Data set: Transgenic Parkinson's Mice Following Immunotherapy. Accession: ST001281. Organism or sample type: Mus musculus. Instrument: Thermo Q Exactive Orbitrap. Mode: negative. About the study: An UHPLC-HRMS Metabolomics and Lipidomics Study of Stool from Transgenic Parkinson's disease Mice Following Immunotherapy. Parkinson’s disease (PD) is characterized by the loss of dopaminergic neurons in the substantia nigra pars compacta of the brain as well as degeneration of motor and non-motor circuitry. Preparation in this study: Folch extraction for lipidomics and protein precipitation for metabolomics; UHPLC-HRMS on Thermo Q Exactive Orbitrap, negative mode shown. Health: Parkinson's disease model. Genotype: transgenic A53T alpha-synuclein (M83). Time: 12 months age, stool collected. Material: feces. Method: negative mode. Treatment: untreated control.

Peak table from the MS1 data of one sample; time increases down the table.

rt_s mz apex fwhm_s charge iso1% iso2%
522 732.793 6.3e4 7 - - -
522 384.915 5.8e4 11 - - -
522 521.035 3.7e4 9 - - -
522 385.015 3.6e4 6 - - -
522 771.867 3.3e4 6 - - -
522 1230.739 3.0e4 14 - - -
522 656.839 2.9e4 43 - - -
522 1088.745 2.1e4 11 - - -
522 805.816 2.0e4 7 - - -
522 390.892 2.0e4 17 - - -
522 676.532 1.9e4 8 - - -
522 368.909 1.9e4 29 - - -
522 706.120 1.8e4 23 - - -
522 719.859 1.5e4 24 - - -
522 1224.720 1.4e4 8 - - -
522 556.880 1.4e4 10 - - -
522 614.520 1.4e4 4 - - -
522 599.871 1.4e4 10 - - -
523 828.831 2.7e4 43 - - -
523 1100.781 2.0e4 20 - - -
523 648.854 1.6e4 4 - - -
523 791.049 1.6e4 33 - - -
523 926.809 1.4e4 11 - - -
523 812.853 1.4e4 9 - - -
523 1042.814 1.3e4 3 - - -
523 1252.727 1.3e4 7 - - -
523 635.893 3.9e4 7 - - -
523 656.930 3.4e4 16 - - -
523 812.807 3.2e4 7 - - -
523 700.032 1.7e4 13 - - -
523 683.174 1.3e4 4 - - -
524 520.787 2.7e4 7 - - -
524 504.885 1.5e4 30 - - -
524 838.642 1.5e4 7 - - -
524 1002.769 1.4e4 5 - - -
524 1070.761 1.3e4 13 - - -
524 248.978 4.0e4 94 - - -
524 520.962 3.9e4 61 - - -
524 877.838 3.3e4 111 - - -
524 248.939 2.6e4 17 - - -
